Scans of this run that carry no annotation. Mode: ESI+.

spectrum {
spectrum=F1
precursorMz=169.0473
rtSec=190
# m/z INTENSITY
1 102.9683 14
2 129.9581 12
3 141.9806 7
4 146.9962 8
5 150.0489 9
6 153.0893 8
7 169.0494 100
}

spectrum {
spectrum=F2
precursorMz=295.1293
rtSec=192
# m/z INTENSITY
1 120.0828 72
2 136.0704 27
3 149.0635 24
4 165.9673 26
5 166.0856 91
6 167.0214 21
7 167.0907 44
8 251.8335 21
9 272.1887 37
10 295.1322 100
}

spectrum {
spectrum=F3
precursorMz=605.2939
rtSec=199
# m/z INTENSITY
1 84.0416 35
2 136.0742 27
3 181.0971 24
4 213.1269 22
5 226.1198 80
6 341.1847 100
7 490.2324 24
8 585.4102 20
9 587.2858 26
10 605.2994 97
}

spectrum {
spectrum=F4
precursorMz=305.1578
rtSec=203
# m/z INTENSITY
1 76.0398 10
2 103.8622 8
3 127.0494 9
4 131.0816 8
5 146.0524 8
6 186.9400 8
7 235.1052 12
8 240.0518 8
9 278.7992 8
10 305.1622 100
}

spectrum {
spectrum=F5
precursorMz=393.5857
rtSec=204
# m/z INTENSITY
1 86.0982 15
2 133.0611 6
3 136.0618 100
4 137.0587 7
5 216.0816 7
6 243.0870 9
7 341.1240 9
8 348.0721 23
9 359.1377 7
10 383.0980 6
}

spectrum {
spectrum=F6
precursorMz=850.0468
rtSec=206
# m/z INTENSITY
1 171.1152 6
2 220.0392 5
3 311.6834 6
4 563.9620 7
5 655.9775 5
6 675.9908 7
7 800.1368 4
8 808.0051 100
9 809.0063 10
10 850.0467 15
}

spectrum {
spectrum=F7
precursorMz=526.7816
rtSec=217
# m/z INTENSITY
1 86.0958 49
2 87.0572 20
3 129.0639 22
4 129.1015 47
5 240.1351 19
6 522.0216 17
7 522.2828 26
8 522.5322 28
9 522.7698 30
10 526.7828 100
}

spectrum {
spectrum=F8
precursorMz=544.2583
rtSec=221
# m/z INTENSITY
1 129.1044 33
2 240.1300 26
3 405.2189 28
4 498.4995 38
5 507.4945 100
6 519.0032 30
7 541.3356 67
8 542.2877 39
9 542.3400 29
10 544.2605 77
}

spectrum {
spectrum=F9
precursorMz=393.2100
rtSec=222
# m/z INTENSITY
1 86.0959 15
2 116.0695 5
3 210.1232 4
4 216.0879 4
5 243.0881 5
6 311.1660 4
7 379.8768 4
8 386.9088 4
9 388.4320 3
10 393.2097 100
}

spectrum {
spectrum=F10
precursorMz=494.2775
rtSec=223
# m/z INTENSITY
1 86.0954 20
2 129.1019 28
3 136.0795 23
4 159.0797 30
5 165.0802 13
6 325.1755 15
7 437.2717 13
8 491.2740 17
9 491.6010 17
10 494.2716 100
}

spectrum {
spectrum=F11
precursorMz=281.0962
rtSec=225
# m/z INTENSITY
1 88.0214 19
2 116.0661 13
3 120.0818 51
4 121.0694 12
5 166.0873 100
6 171.0852 13
7 180.1082 15
8 247.0813 16
9 265.0381 13
10 281.0970 97
}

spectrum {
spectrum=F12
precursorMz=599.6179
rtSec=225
# m/z INTENSITY
1 102.0585 30
2 110.0743 24
3 120.0831 25
4 129.1042 100
5 173.0919 37
6 189.0918 28
7 213.0868 37
8 445.2528 30
9 597.3041 39
10 599.6217 33
}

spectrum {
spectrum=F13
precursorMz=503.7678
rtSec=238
# m/z INTENSITY
1 86.0964 28
2 110.0733 16
3 136.0780 29
4 199.1115 18
5 255.1453 13
6 337.1550 20
7 337.6530 13
8 468.2679 13
9 501.2431 22
10 503.7620 100
}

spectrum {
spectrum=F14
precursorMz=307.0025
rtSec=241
# m/z INTENSITY
1 101.0567 10
2 124.0848 8
3 125.0250 8
4 178.0346 10
5 180.0533 10
6 224.1238 8
7 264.2068 8
8 279.0661 9
9 288.1301 12
10 307.0009 100
}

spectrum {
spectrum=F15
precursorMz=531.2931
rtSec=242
# m/z INTENSITY
1 86.0970 12
2 104.0517 17
3 129.0996 8
4 130.0884 6
5 217.1405 5
6 286.1893 6
7 343.2127 6
8 352.7118 7
9 528.2563 6
10 531.2937 100
}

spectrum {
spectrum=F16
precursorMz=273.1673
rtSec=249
# m/z INTENSITY
1 86.0958 7
2 87.0255 7
3 87.0397 6
4 177.1595 8
5 204.0405 7
6 220.9590 7
7 225.0701 11
8 231.0805 12
9 268.0578 8
10 273.1668 100
}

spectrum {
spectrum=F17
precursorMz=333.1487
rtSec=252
# m/z INTENSITY
1 97.0131 4
2 137.0610 3
3 137.0953 4
4 151.0731 5
5 154.0861 4
6 155.1279 3
7 172.1324 4
8 212.1115 10
9 230.1215 14
10 333.1480 100
}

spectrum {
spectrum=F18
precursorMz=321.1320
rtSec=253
# m/z INTENSITY
1 89.0596 13
2 107.0698 13
3 137.0657 13
4 161.0992 14
5 180.1033 17
6 255.0991 14
7 276.0183 13
8 279.1414 13
9 303.1736 15
10 321.1351 100
}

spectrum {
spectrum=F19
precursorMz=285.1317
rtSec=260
# m/z INTENSITY
1 113.0990 100
2 130.0670 72
3 133.0667 72
4 133.0840 72
5 135.1239 95
6 156.1438 78
7 248.0946 62
8 258.9875 55
9 267.1591 62
10 283.2733 87
}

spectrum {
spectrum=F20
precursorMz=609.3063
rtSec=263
# m/z INTENSITY
1 84.0815 19
2 86.0963 25
3 120.0801 46
4 129.1039 28
5 177.1039 31
6 257.1209 19
7 605.8153 35
8 607.3188 28
9 607.4622 19
10 609.3057 100
}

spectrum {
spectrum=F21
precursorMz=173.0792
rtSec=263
# m/z INTENSITY
1 128.0601 8
2 131.0160 7
3 131.9299 9
4 132.0048 8
5 149.9441 8
6 150.0136 58
7 161.9774 9
8 162.0095 8
9 168.0108 8
10 173.0789 100
}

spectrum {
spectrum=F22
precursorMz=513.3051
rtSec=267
# m/z INTENSITY
1 86.0963 27
2 129.1044 21
3 173.1338 10
4 189.0908 10
5 310.1382 10
6 370.2773 20
7 444.8904 11
8 484.2839 12
9 506.2412 15
10 513.2999 100
}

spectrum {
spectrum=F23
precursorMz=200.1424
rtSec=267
# m/z INTENSITY
1 157.1075 7
2 158.0978 9
3 158.9613 5
4 170.0961 11
5 171.1043 39
6 175.0639 6
7 176.0188 5
8 176.9710 10
9 181.1199 6
10 200.1438 100
}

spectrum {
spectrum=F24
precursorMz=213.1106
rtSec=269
# m/z INTENSITY
1 84.9581 26
2 102.9727 29
3 125.9841 14
4 130.9949 15
5 137.0903 13
6 143.9814 14
7 162.0082 28
8 165.9349 19
9 166.1239 13
10 213.1094 100
}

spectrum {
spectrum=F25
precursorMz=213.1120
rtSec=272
# m/z INTENSITY
1 111.0590 18
2 117.9987 11
3 120.9782 15
4 125.9907 19
5 151.0442 11
6 158.0396 8
7 162.0070 7
8 171.0235 10
9 195.1229 6
10 213.1118 100
}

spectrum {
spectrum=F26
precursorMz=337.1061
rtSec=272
# m/z INTENSITY
1 196.0963 15
2 204.1341 21
3 255.0736 17
4 276.1378 14
5 288.0719 17
6 291.1240 14
7 304.1710 14
8 316.0858 16
9 317.2041 15
10 337.1083 100
}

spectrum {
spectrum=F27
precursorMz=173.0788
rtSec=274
# m/z INTENSITY
1 122.0241 7
2 130.0472 11
3 131.9323 6
4 132.0057 13
5 149.0136 9
6 150.0144 44
7 151.0112 7
8 161.0019 9
9 162.0655 12
10 173.0768 100
}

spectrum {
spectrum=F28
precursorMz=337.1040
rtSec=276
# m/z INTENSITY
1 123.0419 26
2 129.1060 13
3 137.0618 16
4 146.0625 14
5 163.1165 14
6 167.0882 17
7 272.1118 23
8 303.1257 17
9 319.2923 15
10 337.1051 100
}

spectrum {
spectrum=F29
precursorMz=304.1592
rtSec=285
# m/z INTENSITY
1 107.0724 7
2 112.0430 8
3 182.1519 24
4 207.9726 8
5 240.1377 15
6 251.1076 7
7 251.1829 7
8 252.0325 7
9 286.1465 8
10 304.1576 100
}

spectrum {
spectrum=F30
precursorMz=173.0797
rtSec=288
# m/z INTENSITY
1 99.0031 11
2 122.0191 9
3 131.9257 8
4 132.0048 18
5 147.0566 12
6 150.0144 49
7 167.9475 6
8 168.0238 6
9 173.0771 100
}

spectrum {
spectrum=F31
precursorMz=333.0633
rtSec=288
# m/z INTENSITY
1 116.9964 6
2 126.9402 8
3 129.0222 7
4 149.0583 25
5 300.0401 7
6 313.0564 10
7 315.1248 7
8 331.0831 7
9 331.2247 20
10 333.0650 100
}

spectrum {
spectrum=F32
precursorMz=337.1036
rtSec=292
# m/z INTENSITY
1 100.9936 13
2 120.0773 23
3 123.0635 15
4 130.0682 14
5 204.0609 15
6 227.1036 16
7 279.0462 16
8 317.2122 23
9 318.2101 19
10 337.1064 100
}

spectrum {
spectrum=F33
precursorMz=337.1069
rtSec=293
# m/z INTENSITY
1 84.0892 8
2 149.0603 8
3 195.0164 7
4 237.0775 7
5 245.9602 8
6 274.0040 7
7 274.9955 7
8 299.2049 12
9 335.1020 7
10 337.1059 100
}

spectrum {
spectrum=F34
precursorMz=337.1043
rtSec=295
# m/z INTENSITY
1 132.0187 12
2 174.1264 12
3 177.0282 9
4 180.9846 12
5 217.1204 11
6 249.1294 12
7 290.9876 10
8 291.0574 12
9 318.2396 10
10 337.1088 100
}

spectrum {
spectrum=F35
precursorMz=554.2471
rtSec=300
# m/z INTENSITY
1 222.9842 2
2 500.2108 7
3 518.2253 12
4 519.2335 4
5 522.2155 2
6 536.2347 21
7 537.2388 11
8 538.2399 3
9 538.2673 2
10 554.2473 100
}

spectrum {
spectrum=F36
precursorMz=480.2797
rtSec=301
# m/z INTENSITY
1 126.0222 49
2 147.1167 8
3 161.1349 13
4 199.1527 11
5 319.2376 9
6 337.2527 15
7 355.2644 9
8 462.2668 34
9 463.2833 8
10 480.2739 100
}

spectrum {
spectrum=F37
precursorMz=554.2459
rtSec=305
# m/z INTENSITY
1 490.2652 2
2 500.2144 5
3 501.2114 2
4 518.2274 8
5 519.2277 7
6 520.2325 4
7 536.2347 33
8 537.2388 12
9 538.2343 4
10 554.2474 100
}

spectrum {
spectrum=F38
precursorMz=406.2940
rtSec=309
# m/z INTENSITY
1 161.1294 15
2 169.1165 14
3 177.1308 16
4 295.7649 14
5 301.2171 17
6 315.8314 11
7 360.2835 13
8 388.2833 20
9 391.1167 12
10 406.2906 100
}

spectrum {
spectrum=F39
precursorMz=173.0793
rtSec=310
# m/z INTENSITY
1 84.0454 23
2 102.0922 33
3 119.0009 21
4 125.9920 18
5 126.9932 20
6 128.0863 23
7 132.0077 19
8 150.0129 100
9 155.1073 31
10 162.0059 20
}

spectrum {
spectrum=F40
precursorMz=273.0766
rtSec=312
# m/z INTENSITY
1 95.0470 7
2 123.0459 23
3 149.0600 8
4 153.0198 13
5 160.1192 7
6 179.0366 19
7 227.0692 7
8 254.2457 8
9 255.0688 15
10 273.0787 100
}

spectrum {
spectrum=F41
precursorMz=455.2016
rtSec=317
# m/z INTENSITY
1 76.0209 69
2 86.0969 64
3 130.0465 93
4 145.0619 100
5 179.0484 87
6 277.2128 68
7 327.1726 49
8 339.1538 64
9 390.6802 100
10 394.1781 49
}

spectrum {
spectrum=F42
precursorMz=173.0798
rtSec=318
# m/z INTENSITY
1 79.0557 13
2 121.0990 13
3 131.9295 8
4 132.0034 12
5 149.9420 10
6 150.0131 43
7 150.9066 15
8 155.9762 11
9 169.0271 12
10 173.0770 100
}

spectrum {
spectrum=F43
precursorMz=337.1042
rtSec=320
# m/z INTENSITY
1 183.0500 9
2 193.1377 7
3 231.9938 7
4 283.0880 11
5 291.0868 9
6 313.1686 7
7 315.1200 7
8 325.1492 8
9 335.1530 13
10 337.1035 100
}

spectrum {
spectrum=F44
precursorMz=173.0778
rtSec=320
# m/z INTENSITY
1 84.9627 9
2 109.9728 12
3 122.0168 9
4 133.9186 8
5 149.9422 22
6 150.0135 75
7 151.9385 16
8 157.1010 9
9 167.9505 16
10 173.0801 100
}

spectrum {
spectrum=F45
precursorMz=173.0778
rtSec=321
# m/z INTENSITY
1 113.0103 7
2 131.9303 23
3 132.0038 31
4 150.0150 100
5 153.9604 7
6 155.9755 11
7 166.1806 9
8 168.0275 12
9 171.0637 10
10 173.0766 60
}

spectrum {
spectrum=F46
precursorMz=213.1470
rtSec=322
# m/z INTENSITY
1 84.9619 6
2 88.9533 6
3 138.0546 6
4 143.9995 15
5 162.0089 16
6 167.0101 7
7 184.0257 6
8 191.0176 7
9 200.1069 12
10 213.1468 100
}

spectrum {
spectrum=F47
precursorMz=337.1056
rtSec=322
# m/z INTENSITY
1 142.9030 10
2 168.0253 9
3 224.0886 10
4 237.9718 12
5 250.9809 11
6 285.0038 10
7 289.0285 9
8 331.2107 9
9 335.2092 10
10 337.1034 100
}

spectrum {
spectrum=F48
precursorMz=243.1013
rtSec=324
# m/z INTENSITY
1 107.0501 53
2 123.0452 86
3 124.0466 20
4 131.1040 7
5 133.0646 100
6 189.0442 12
7 211.1027 8
8 212.9353 9
9 215.1330 7
10 243.0984 90
}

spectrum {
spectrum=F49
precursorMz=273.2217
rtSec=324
# m/z INTENSITY
1 81.0686 10
2 121.1026 10
3 159.1206 16
4 173.1308 19
5 191.1487 15
6 201.1648 16
7 215.1833 13
8 255.2102 100
9 256.2141 15
10 273.2250 82
}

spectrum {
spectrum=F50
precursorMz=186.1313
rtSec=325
# m/z INTENSITY
1 75.0236 11
2 84.9646 10
3 107.0805 9
4 131.9605 9
5 131.9724 9
6 163.1145 100
7 164.1204 9
8 181.1242 47
9 181.9718 10
10 182.1316 10
}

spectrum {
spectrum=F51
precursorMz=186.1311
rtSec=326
# m/z INTENSITY
1 75.0270 7
2 93.0362 22
3 107.0544 7
4 109.1022 7
5 145.1062 24
6 147.1058 7
7 163.1154 100
8 164.1151 11
9 181.1227 28
10 186.1331 34
}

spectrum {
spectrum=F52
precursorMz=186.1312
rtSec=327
# m/z INTENSITY
1 75.0265 12
2 79.0176 7
3 127.0942 7
4 145.1022 24
5 162.0154 13
6 163.1164 100
7 164.1280 7
8 167.1481 7
9 181.1263 49
10 186.1309 62
}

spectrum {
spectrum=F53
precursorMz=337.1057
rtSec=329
# m/z INTENSITY
1 158.9284 8
2 161.1025 8
3 178.0989 11
4 221.0757 8
5 243.0452 12
6 279.0716 8
7 297.1016 9
8 310.1511 8
9 328.1039 17
10 337.1045 100
}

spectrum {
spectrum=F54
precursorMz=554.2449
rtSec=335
# m/z INTENSITY
1 446.1676 1
2 500.2125 9
3 501.2166 4
4 502.2567 1
5 518.2273 10
6 519.2305 4
7 536.2350 12
8 537.2418 3
9 538.2751 2
10 554.2459 100
}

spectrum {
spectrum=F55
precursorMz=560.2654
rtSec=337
# m/z INTENSITY
1 337.2611 5
2 462.2680 7
3 507.4845 5
4 522.2230 6
5 524.2413 18
6 542.2559 13
7 557.2170 7
8 557.2443 8
9 558.2320 11
10 560.2641 100
}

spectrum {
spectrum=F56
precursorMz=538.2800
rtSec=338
# m/z INTENSITY
1 148.0059 32
2 395.2530 12
3 484.2033 11
4 484.2421 24
5 498.4987 16
6 502.2536 21
7 507.4979 25
8 519.0073 13
9 520.2709 23
10 538.2775 100
}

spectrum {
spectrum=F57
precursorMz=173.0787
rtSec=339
# m/z INTENSITY
1 115.0401 10
2 132.0056 17
3 150.0129 29
4 150.9459 9
5 156.1123 8
6 158.0031 11
7 162.0104 14
8 164.8942 9
9 167.0084 11
10 173.0781 100
}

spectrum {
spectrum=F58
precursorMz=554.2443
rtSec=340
# m/z INTENSITY
1 86.1003 9
2 117.9663 9
3 225.1419 7
4 387.2007 7
5 457.3443 8
6 481.0708 8
7 500.2843 8
8 538.2781 9
9 551.0450 7
10 554.2486 100
}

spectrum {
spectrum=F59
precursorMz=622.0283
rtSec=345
# m/z INTENSITY
1 173.1176 9
2 211.1368 11
3 308.0931 11
4 309.0905 6
5 311.2192 6
6 312.2246 7
7 475.9978 12
8 540.0052 7
9 620.3279 6
10 622.0311 100
}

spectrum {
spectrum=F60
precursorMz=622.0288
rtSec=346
# m/z INTENSITY
1 293.2110 8
2 308.0912 18
3 311.2195 5
4 312.2208 5
5 477.9858 5
6 540.0054 6
7 558.0219 4
8 619.3099 4
9 620.3208 6
10 622.0289 100
}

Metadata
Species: Mus musculus
Instrument: Bruker impact HD (Q-TOF)
Preparation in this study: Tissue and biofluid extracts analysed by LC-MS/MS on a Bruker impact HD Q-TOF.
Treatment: saline (vehicle control)
Material: colon
Time: embryonic day 17.5
Title: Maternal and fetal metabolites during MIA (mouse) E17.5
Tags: Microbiome, pregnancy, fetomaternal
